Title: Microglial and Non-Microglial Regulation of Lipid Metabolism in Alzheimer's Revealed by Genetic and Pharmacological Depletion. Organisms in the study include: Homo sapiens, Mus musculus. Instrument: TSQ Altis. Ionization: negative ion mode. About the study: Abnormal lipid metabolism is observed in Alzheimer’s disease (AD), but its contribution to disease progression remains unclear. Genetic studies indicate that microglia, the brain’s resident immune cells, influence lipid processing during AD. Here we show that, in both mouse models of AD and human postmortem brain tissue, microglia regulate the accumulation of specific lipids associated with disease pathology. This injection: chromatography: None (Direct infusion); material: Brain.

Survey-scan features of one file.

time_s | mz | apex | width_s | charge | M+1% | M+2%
2 | 654.4 | 1.1e4 | 6 | - | - | -
3 | 626.2 | 9.3e3 | 6 | - | - | -
4 | 996.4 | 3.4e4 | 6 | 1 | 31 | -
4 | 664.4 | 7.6e3 | 6 | - | - | -
5 | 830.2 | 2.6e4 | 6 | - | - | -
5 | 992.6 | 2.1e4 | 11 | - | - | -
5 | 997.3 | 1.2e4 | 6 | - | - | -
6 | 739.9 | 2.2e4 | 6 | - | - | -
6 | 677.5 | 1.1e4 | 5 | - | - | -
6 | 931.8 | 1.2e4 | 4 | - | - | -
6 | 733.0 | 1.1e4 | 4 | - | - | -
6 | 668.1 | 8.8e3 | 6 | - | - | -
6 | 677.0 | 7.8e3 | 3 | - | - | -
7 | 749.1 | 4.0e4 | 6 | - | - | -
7 | 694.7 | 2.1e4 | 9 | - | - | -
8 | 942.5 | 3.4e4 | 9 | - | - | -
8 | 714.0 | 1.4e4 | 7 | - | - | -
8 | 626.9 | 1.0e4 | 7 | - | - | -
8 | 611.7 | 7.2e3 | 6 | - | - | -
8 | 625.5 | 6.6e3 | 8 | - | - | -
9 | 908.0 | 2.4e4 | 6 | 1 | 58 | -
9 | 734.6 | 1.2e4 | 7 | - | - | -
10 | 867.9 | 5.7e4 | 4 | - | - | -
10 | 801.2 | 5.2e4 | 5 | 1 | 52 | -
10 | 800.4 | 4.3e4 | 4 | - | - | -
10 | 669.7 | 2.2e4 | 6 | - | - | -
10 | 803.8 | 2.1e4 | 4 | - | - | -
10 | 647.0 | 1.5e4 | 4 | - | - | -
10 | 692.2 | 4.6e4 | 4 | - | - | -
10 | 608.3 | 2.5e4 | 7 | - | - | -
10 | 612.4 | 1.7e4 | 8 | - | - | -
10 | 627.4 | 1.3e4 | 7 | - | - | -
10 | 642.6 | 8.3e3 | 6 | - | - | -
11 | 712.3 | 3.7e4 | 14 | - | - | -
11 | 607.9 | 2.7e4 | 4 | - | - | -
11 | 632.3 | 2.0e4 | 6 | - | - | -
11 | 649.7 | 1.8e4 | 7 | - | - | -
11 | 989.7 | 1.7e4 | 3 | 1 | 83 | -
11 | 719.2 | 1.6e4 | 3 | - | - | -
11 | 638.7 | 1.5e4 | 3 | - | - | -
11 | 622.7 | 1.4e4 | 4 | - | - | -
11 | 696.5 | 1.4e4 | 11 | - | - | -
11 | 648.9 | 1.3e4 | 6 | - | - | -
11 | 655.6 | 1.3e4 | 9 | - | - | -
12 | 648.2 | 9.5e4 | 4 | 1 | 39 | -
12 | 719.9 | 3.5e4 | 6 | - | - | -
12 | 636.3 | 3.2e4 | 6 | 1 | 65 | -
12 | 640.2 | 2.9e4 | 5 | 1 | 60 | -
12 | 674.8 | 2.5e4 | 6 | - | - | -
12 | 634.8 | 2.4e4 | 4 | - | - | -
12 | 643.3 | 2.3e4 | 5 | - | - | -
12 | 647.5 | 2.0e4 | 4 | - | - | -
12 | 611.1 | 1.1e4 | 3 | - | - | -
13 | 901.5 | 7.0e4 | 4 | - | - | -
13 | 784.3 | 6.9e4 | 5 | - | - | -
13 | 738.3 | 3.5e4 | 6 | - | - | -
13 | 783.5 | 2.9e4 | 3 | - | - | -
13 | 685.7 | 2.5e4 | 6 | - | - | -
13 | 828.9 | 2.0e4 | 5 | - | - | -
13 | 660.5 | 1.9e4 | 7 | - | - | -
13 | 617.4 | 1.8e4 | 4 | - | - | -
13 | 827.9 | 1.5e4 | 5 | - | - | -
13 | 645.3 | 1.2e4 | 5 | - | - | -
14 | 607.1 | 3.0e4 | 4 | - | - | -
14 | 677.7 | 2.1e4 | 6 | - | - | -
14 | 974.5 | 2.0e4 | 11 | - | - | -
14 | 604.2 | 1.9e4 | 6 | - | - | -
14 | 715.0 | 1.7e4 | 4 | - | - | -
14 | 950.8 | 1.5e4 | 11 | - | - | -
14 | 995.7 | 1.1e4 | 6 | - | - | -
14 | 651.5 | 2.1e4 | 12 | - | - | -
14 | 616.4 | 1.4e4 | 2 | - | - | -
15 | 967.9 | 3.7e4 | 10 | - | - | -
15 | 705.4 | 2.1e4 | 8 | - | - | -
15 | 993.6 | 1.8e4 | 4 | - | - | -
16 | 872.4 | 6.8e4 | 3 | - | - | -
16 | 631.8 | 6.3e4 | 3 | - | - | -
16 | 633.4 | 6.1e4 | 6 | - | - | -
16 | 855.3 | 4.6e4 | 13 | - | - | -
16 | 857.2 | 4.4e4 | 9 | - | - | -
16 | 861.0 | 3.6e4 | 8 | - | - | -
16 | 630.4 | 3.1e4 | 6 | - | - | -
16 | 690.3 | 3.1e4 | 10 | - | - | -
16 | 636.0 | 3.0e4 | 7 | - | - | -
16 | 630.9 | 2.6e4 | 3 | - | - | -
16 | 755.9 | 9.6e3 | 5 | - | - | -
17 | 825.4 | 5.8e4 | 9 | - | - | -
17 | 646.3 | 3.5e4 | 3 | - | - | -
17 | 927.0 | 3.2e4 | 10 | - | - | -
17 | 872.9 | 2.4e4 | 4 | - | - | -
17 | 958.0 | 2.3e4 | 5 | - | - | -
17 | 666.1 | 2.2e4 | 12 | - | - | -
17 | 629.3 | 2.2e4 | 10 | - | - | -
17 | 628.3 | 2.2e4 | 5 | - | - | -
17 | 976.8 | 2.2e4 | 2 | - | - | -
17 | 638.2 | 1.8e4 | 5 | - | - | -
17 | 696.0 | 1.7e4 | 11 | - | - | -
17 | 639.7 | 1.1e4 | 4 | - | - | -
18 | 657.8 | 4.6e4 | 6 | - | - | -
18 | 656.3 | 4.6e4 | 10 | - | - | -
18 | 684.6 | 4.2e4 | 6 | - | - | -
18 | 888.0 | 3.6e4 | 11 | - | - | -
18 | 620.5 | 3.4e4 | 6 | - | - | -
18 | 825.7 | 3.1e4 | 7 | - | - | -
18 | 984.5 | 2.8e4 | 3 | - | - | -
18 | 954.5 | 2.6e4 | 6 | - | - | -
18 | 725.6 | 2.2e4 | 14 | - | - | -
18 | 945.3 | 2.2e4 | 7 | - | - | -
18 | 654.7 | 1.9e4 | 12 | - | - | -
18 | 645.4 | 1.9e4 | 3 | - | - | -
18 | 716.0 | 1.9e4 | 3 | - | - | -
18 | 640.5 | 1.6e4 | 4 | - | - | -
18 | 719.9 | 5.2e4 | 3 | - | - | -
18 | 621.5 | 4.3e4 | 6 | - | - | -
18 | 704.8 | 3.8e4 | 4 | - | - | -
18 | 683.5 | 3.1e4 | 7 | - | - | -
18 | 601.6 | 3.1e4 | 17 | - | - | -
18 | 923.8 | 2.9e4 | 7 | - | - | -
18 | 988.5 | 2.8e4 | 8 | 1 | 99 | -
18 | 665.4 | 2.6e4 | 10 | - | - | -
18 | 758.6 | 2.6e4 | 4 | - | - | -
18 | 695.6 | 2.2e4 | 5 | - | - | -
18 | 627.8 | 1.9e4 | 5 | - | - | -
18 | 719.1 | 1.8e4 | 6 | - | - | -
18 | 663.5 | 1.7e4 | 4 | - | - | -
18 | 997.9 | 1.5e4 | 10 | - | - | -
19 | 908.5 | 3.6e4 | 18 | - | - | -
19 | 882.0 | 2.9e4 | 7 | - | - | -
19 | 798.6 | 2.7e4 | 5 | - | - | -
19 | 783.1 | 2.1e4 | 7 | - | - | -
19 | 691.7 | 1.9e4 | 6 | - | - | -
19 | 954.0 | 1.5e4 | 3 | - | - | -
20 | 735.4 | 3.4e4 | 6 | - | - | -
20 | 974.6 | 3.1e4 | 3 | - | - | -
20 | 635.2 | 2.4e4 | 8 | - | - | -
20 | 928.7 | 2.4e4 | 9 | - | - | -
20 | 642.0 | 2.2e4 | 6 | - | - | -
20 | 642.8 | 1.6e4 | 6 | - | - | -
21 | 716.7 | 3.5e4 | 7 | - | - | -
21 | 675.3 | 3.2e4 | 4 | - | - | -
21 | 660.0 | 2.2e4 | 6 | - | - | -
22 | 904.5 | 5.8e4 | 5 | 1 | 56 | -
22 | 692.2 | 4.7e4 | 5 | - | - | -
22 | 626.0 | 3.9e4 | 8 | - | - | -
22 | 627.2 | 3.7e4 | 6 | - | - | -
22 | 683.1 | 3.0e4 | 4 | - | - | -
22 | 867.9 | 2.9e4 | 3 | - | - | -
22 | 677.1 | 1.9e4 | 6 | - | - | -
22 | 956.0 | 1.8e4 | 5 | 1 | 74 | -
22 | 616.9 | 1.2e4 | 6 | - | - | -
22 | 798.4 | 9.9e4 | 4 | 1 | 24 | -
22 | 826.5 | 6.9e4 | 12 | - | - | -
22 | 907.1 | 4.3e4 | 7 | - | - | -
22 | 725.1 | 4.0e4 | 6 | - | - | -
22 | 800.9 | 2.8e4 | 8 | - | - | -
22 | 663.0 | 2.5e4 | 10 | - | - | -
22 | 961.8 | 2.2e4 | 5 | - | - | -
23 | 742.7 | 5.2e4 | 9 | - | - | -
23 | 779.7 | 4.2e4 | 8 | - | - | -
23 | 756.4 | 3.4e4 | 10 | - | - | -
23 | 608.8 | 3.2e4 | 3 | - | - | -
23 | 610.0 | 3.1e4 | 10 | - | - | -
23 | 651.9 | 3.0e4 | 6 | - | - | -
23 | 975.4 | 2.5e4 | 6 | - | - | -
24 | 826.1 | 4.9e4 | 7 | - | - | -
24 | 637.6 | 3.9e4 | 8 | - | - | -
24 | 805.0 | 3.8e4 | 11 | - | - | -
24 | 638.6 | 3.5e4 | 7 | - | - | -
24 | 632.5 | 3.5e4 | 6 | - | - | -
24 | 626.5 | 3.4e4 | 9 | - | - | -
24 | 624.4 | 3.2e4 | 6 | - | - | -
24 | 997.5 | 2.9e4 | 4 | - | - | -
24 | 871.7 | 2.8e4 | 6 | - | - | -
24 | 945.5 | 2.3e4 | 5 | - | - | -
24 | 669.2 | 2.1e4 | 13 | - | - | -
24 | 977.1 | 1.9e4 | 6 | - | - | -
25 | 787.1 | 7.0e4 | 10 | - | - | -
25 | 606.3 | 5.4e4 | 6 | 1 | 51 | -
25 | 605.4 | 4.6e4 | 12 | - | - | -
25 | 602.5 | 3.8e4 | 10 | - | - | -
25 | 906.3 | 3.0e4 | 11 | - | - | -
25 | 676.3 | 3.0e4 | 11 | - | - | -
25 | 954.9 | 2.7e4 | 5 | - | - | -
25 | 668.4 | 2.7e4 | 12 | - | - | -
25 | 734.1 | 2.5e4 | 17 | - | - | -
25 | 987.2 | 2.3e4 | 14 | - | - | -
26 | 982.3 | 6.9e4 | 3 | - | - | -
26 | 754.3 | 4.3e4 | 9 | - | - | -
26 | 973.4 | 4.1e4 | 4 | - | - | -
26 | 674.5 | 3.5e4 | 6 | - | - | -
26 | 825.1 | 3.3e4 | 3 | - | - | -
26 | 682.7 | 3.2e4 | 4 | - | - | -
26 | 949.4 | 3.1e4 | 5 | - | - | -
26 | 648.8 | 7.5e4 | 7 | - | - | -
26 | 651.1 | 5.5e4 | 6 | - | - | -
26 | 849.8 | 5.2e4 | 16 | - | - | -
26 | 636.6 | 4.0e4 | 6 | - | - | -
26 | 761.2 | 3.9e4 | 4 | - | - | -
26 | 952.2 | 3.9e4 | 6 | - | - | -
26 | 609.5 | 2.8e4 | 12 | - | - | -
26 | 644.1 | 2.8e4 | 7 | - | - | -
26 | 827.5 | 2.6e4 | 8 | - | - | -
27 | 880.5 | 1.0e5 | 4 | - | - | -
27 | 844.8 | 7.9e4 | 6 | - | - | -
27 | 874.7 | 7.2e4 | 6 | - | - | -
27 | 932.8 | 5.5e4 | 10 | - | - | -
27 | 737.6 | 4.5e4 | 5 | - | - | -
27 | 917.4 | 3.1e4 | 13 | - | - | -
28 | 726.0 | 1.1e5 | 5 | - | - | -
28 | 819.5 | 8.4e4 | 17 | - | - | -
28 | 904.5 | 8.4e4 | 12 | - | - | -
28 | 654.3 | 7.7e4 | 4 | - | - | -
28 | 820.8 | 7.2e4 | 10 | - | - | -
28 | 661.9 | 6.3e4 | 4 | - | - | -
28 | 727.8 | 6.1e4 | 6 | - | - | -
28 | 677.2 | 5.5e4 | 9 | - | - | -
28 | 647.5 | 5.2e4 | 10 | - | - | -
28 | 938.7 | 5.2e4 | 8 | - | - | -
28 | 903.1 | 4.5e4 | 10 | - | - | -
28 | 915.1 | 4.5e4 | 14 | - | - | -
28 | 974.5 | 3.5e4 | 12 | - | - | -
28 | 625.7 | 3.0e4 | 4 | - | - | -
28 | 975.8 | 2.8e4 | 4 | - | - | -
29 | 910.7 | 5.7e4 | 11 | - | - | -
29 | 674.1 | 4.6e4 | 19 | - | - | -
29 | 972.4 | 4.5e4 | 32 | - | - | -
29 | 801.4 | 4.3e4 | 6 | - | - | -
29 | 912.4 | 4.2e4 | 23 | - | - | -
29 | 928.4 | 4.2e4 | 6 | - | - | -
29 | 948.0 | 3.0e4 | 14 | - | - | -
29 | 649.8 | 2.4e4 | 14 | - | - | -
30 | 739.0 | 1.1e5 | 3 | - | - | -
30 | 807.2 | 8.3e4 | 6 | - | - | -
30 | 681.3 | 8.1e4 | 6 | - | - | -
30 | 784.4 | 7.4e4 | 6 | 1 | 76 | -
30 | 880.1 | 6.3e4 | 13 | - | - | -
30 | 870.2 | 6.3e4 | 11 | - | - | -
30 | 696.1 | 6.2e4 | 14 | - | - | -
30 | 925.1 | 6.1e4 | 4 | - | - | -
30 | 757.3 | 5.4e4 | 6 | - | - | -
30 | 690.9 | 5.2e4 | 22 | - | - | -
30 | 666.5 | 5.1e4 | 7 | - | - | -
30 | 781.8 | 5.0e4 | 9 | - | - | -
30 | 707.1 | 4.3e4 | 6 | - | - | -
30 | 978.5 | 4.3e4 | 14 | - | - | -
30 | 894.0 | 3.8e4 | 4 | - | - | -
30 | 670.7 | 3.7e4 | 3 | - | - | -
30 | 965.4 | 3.2e4 | 15 | - | - | -
30 | 617.5 | 3.2e4 | 4 | - | - | -
30 | 991.6 | 2.7e4 | 6 | - | - | -
30 | 971.2 | 2.7e4 | 6 | - | - | -
30 | 771.4 | 1.0e5 | 14 | - | - | -
30 | 603.1 | 7.7e4 | 7 | - | - | -
30 | 736.4 | 6.8e4 | 7 | - | - | -
30 | 700.1 | 6.5e4 | 5 | - | - | -
30 | 616.1 | 6.1e4 | 15 | - | - | -
30 | 735.5 | 5.9e4 | 12 | - | - | -
30 | 615.1 | 5.8e4 | 5 | - | - | -
30 | 963.4 | 5.5e4 | 6 | - | - | -
30 | 704.3 | 5.4e4 | 6 | - | - | -
30 | 603.9 | 5.1e4 | 3 | - | - | -
30 | 867.1 | 4.6e4 | 20 | - | - | -
30 | 976.5 | 4.4e4 | 6 | - | - | -
30 | 914.6 | 4.4e4 | 14 | 1 | 92 | -
30 | 650.1 | 4.3e4 | 13 | - | - | -
30 | 989.2 | 3.7e4 | 8 | - | - | -
30 | 967.8 | 3.4e4 | 10 | - | - | -
30 | 995.3 | 3.0e4 | 5 | - | - | -
30 | 827.7 | 2.9e4 | 6 | - | - | -
31 | 658.2 | 8.6e4 | 15 | - | - | -
31 | 875.4 | 7.3e4 | 6 | - | - | -
31 | 705.2 | 7.3e4 | 6 | - | - | -
31 | 737.9 | 6.5e4 | 10 | - | - | -
31 | 872.2 | 6.1e4 | 7 | - | - | -
31 | 921.0 | 5.7e4 | 7 | - | - | -
31 | 620.7 | 5.6e4 | 10 | - | - | -
31 | 616.9 | 5.1e4 | 26 | - | - | -
31 | 935.3 | 5.0e4 | 9 | - | - | -
31 | 953.6 | 4.7e4 | 10 | - | - | -
31 | 813.9 | 4.6e4 | 6 | - | - | -
31 | 640.3 | 4.3e4 | 8 | - | - | -
31 | 698.3 | 4.3e4 | 18 | - | - | -
31 | 951.5 | 4.2e4 | 10 | - | - | -
31 | 980.6 | 4.1e4 | 9 | - | - | -
31 | 917.0 | 3.8e4 | 12 | - | - | -
31 | 953.0 | 3.7e4 | 10 | - | - | -
31 | 905.6 | 3.6e4 | 11 | - | - | -
32 | 890.5 | 8.7e4 | 10 | - | - | -
32 | 758.7 | 8.3e4 | 7 | 1 | 49 | -
32 | 908.9 | 7.5e4 | 14 | - | - | -
32 | 663.0 | 7.0e4 | 21 | - | - | -
32 | 755.5 | 6.6e4 | 10 | - | - | -
32 | 941.0 | 6.0e4 | 9 | - | - | -
32 | 815.4 | 5.9e4 | 13 | - | - | -
32 | 737.3 | 5.7e4 | 6 | - | - | -
32 | 653.7 | 5.5e4 | 4 | - | - | -
32 | 692.5 | 5.3e4 | 8 | - | - | -
32 | 825.6 | 5.2e4 | 10 | - | - | -
32 | 917.6 | 5.0e4 | 8 | - | - | -
32 | 895.1 | 4.9e4 | 8 | - | - | -
32 | 859.8 | 4.8e4 | 7 | - | - | -
32 | 613.4 | 4.7e4 | 12 | - | - | -
32 | 934.4 | 4.3e4 | 12 | - | - | -
32 | 654.6 | 4.1e4 | 3 | - | - | -
32 | 997.3 | 3.4e4 | 10 | - | - | -
32 | 975.2 | 3.2e4 | 6 | - | - | -
32 | 964.9 | 2.8e4 | 8 | - | - | -
33 | 700.6 | 1.3e5 | 7 | - | - | -
33 | 659.3 | 9.0e4 | 9 | - | - | -
33 | 624.8 | 8.4e4 | 5 | - | - | -
33 | 628.3 | 8.1e4 | 9 | - | - | -
33 | 731.3 | 8.0e4 | 13 | - | - | -
33 | 781.0 | 7.2e4 | 13 | - | - | -
33 | 928.0 | 6.5e4 | 3 | - | - | -
33 | 647.0 | 6.5e4 | 10 | - | - | -
33 | 631.2 | 6.5e4 | 12 | - | - | -
33 | 619.4 | 6.4e4 | 12 | - | - | -
33 | 694.6 | 6.4e4 | 9 | - | - | -
33 | 642.7 | 6.1e4 | 6 | - | - | -
33 | 645.9 | 5.9e4 | 10 | - | - | -
33 | 651.5 | 5.7e4 | 12 | - | - | -
33 | 733.7 | 5.4e4 | 12 | - | - | -
33 | 909.5 | 5.4e4 | 9 | - | - | -
33 | 867.6 | 5.3e4 | 13 | - | - | -
33 | 691.8 | 5.1e4 | 14 | - | - | -
33 | 699.2 | 5.0e4 | 11 | - | - | -
33 | 622.8 | 5.0e4 | 11 | - | - | -
33 | 990.2 | 4.7e4 | 10 | - | - | -
33 | 626.1 | 4.5e4 | 7 | - | - | -
33 | 829.2 | 4.3e4 | 11 | - | - | -
33 | 652.4 | 4.3e4 | 12 | - | - | -
33 | 958.7 | 4.2e4 | 19 | - | - | -
33 | 605.9 | 4.2e4 | 19 | - | - | -
33 | 713.8 | 4.1e4 | 8 | - | - | -
33 | 992.9 | 4.0e4 | 4 | 1 | 68 | -
33 | 756.0 | 3.9e4 | 9 | - | - | -
33 | 972.1 | 3.1e4 | 6 | - | - | -
34 | 743.4 | 9.1e4 | 10 | - | - | -
34 | 644.7 | 7.1e4 | 20 | - | - | -
34 | 631.6 | 6.8e4 | 8 | - | - | -
34 | 661.4 | 6.7e4 | 11 | - | - | -
34 | 665.1 | 5.9e4 | 10 | - | - | -
34 | 714.9 | 5.8e4 | 10 | - | - | -
34 | 639.9 | 5.7e4 | 12 | - | - | -
34 | 668.9 | 5.4e4 | 10 | - | - | -
34 | 617.8 | 5.3e4 | 17 | - | - | -
34 | 704.7 | 5.3e4 | 14 | - | - | -
34 | 712.4 | 5.3e4 | 15 | - | - | -
34 | 958.2 | 5.3e4 | 6 | - | - | -
34 | 715.6 | 5.2e4 | 20 | - | - | -
34 | 927.5 | 5.0e4 | 23 | - | - | -
34 | 611.7 | 4.8e4 | 8 | - | - | -
34 | 987.4 | 4.5e4 | 9 | - | - | -
34 | 672.0 | 4.2e4 | 13 | - | - | -
34 | 908.0 | 4.1e4 | 6 | - | - | -
34 | 937.4 | 3.9e4 | 16 | - | - | -
34 | 903.8 | 3.9e4 | 4 | - | - | -
34 | 955.5 | 3.9e4 | 12 | - | - | -
34 | 945.2 | 3.6e4 | 18 | - | - | -
34 | 995.7 | 3.1e4 | 20 | - | - | -
34 | 786.5 | 1.1e5 | 24 | 1 | 66 | -
34 | 723.4 | 9.4e4 | 22 | - | - | -
34 | 624.1 | 7.3e4 | 8 | - | - | -
34 | 740.2 | 6.0e4 | 13 | - | - | -
34 | 801.1 | 5.8e4 | 7 | 1 | 79 | -
34 | 914.1 | 5.1e4 | 17 | - | - | -
34 | 942.3 | 4.9e4 | 16 | - | - | -
34 | 645.4 | 4.8e4 | 17 | - | - | -
34 | 843.7 | 4.8e4 | 6 | - | - | -
34 | 637.6 | 4.3e4 | 9 | - | - | -
34 | 977.4 | 4.0e4 | 14 | - | - | -
34 | 949.4 | 4.0e4 | 9 | - | - | -
34 | 889.2 | 3.8e4 | 5 | - | - | -
34 | 954.4 | 3.6e4 | 11 | - | - | -
34 | 975.5 | 3.2e4 | 7 | - | - | -
35 | 693.2 | 9.5e4 | 9 | - | - | -
35 | 719.0 | 6.2e4 | 10 | - | - | -
35 | 671.2 | 5.5e4 | 17 | - | - | -
35 | 956.3 | 4.9e4 | 10 | - | - | -
35 | 612.2 | 4.6e4 | 24 | - | - | -
35 | 705.8 | 4.5e4 | 15 | - | - | -
35 | 618.3 | 4.3e4 | 6 | - | - | -
35 | 944.8 | 4.3e4 | 6 | - | - | -
35 | 998.5 | 4.0e4 | 18 | - | - | -
36 | 893.4 | 7.7e4 | 7 | - | - | -
36 | 675.5 | 6.7e4 | 10 | - | - | -
36 | 667.1 | 5.4e4 | 16 | - | - | -
36 | 712.5 | 5.2e4 | 10 | - | - | -
36 | 919.9 | 5.1e4 | 7 | - | - | -
36 | 968.5 | 4.4e4 | 14 | - | - | -
36 | 960.6 | 4.3e4 | 5 | - | - | -
36 | 871.5 | 4.0e4 | 15 | - | - | -
36 | 977.1 | 3.8e4 | 5 | - | - | -
37 | 798.7 | 9.8e4 | 14 | - | - | -
37 | 785.7 | 7.3e4 | 4 | - | - | -
37 | 730.8 | 6.3e4 | 5 | - | - | -
37 | 777.8 | 6.2e4 | 4 | - | - | -
37 | 665.7 | 5.9e4 | 14 | - | - | -
37 | 662.3 | 5.4e4 | 19 | - | - | -
37 | 948.4 | 5.2e4 | 4 | - | - | -
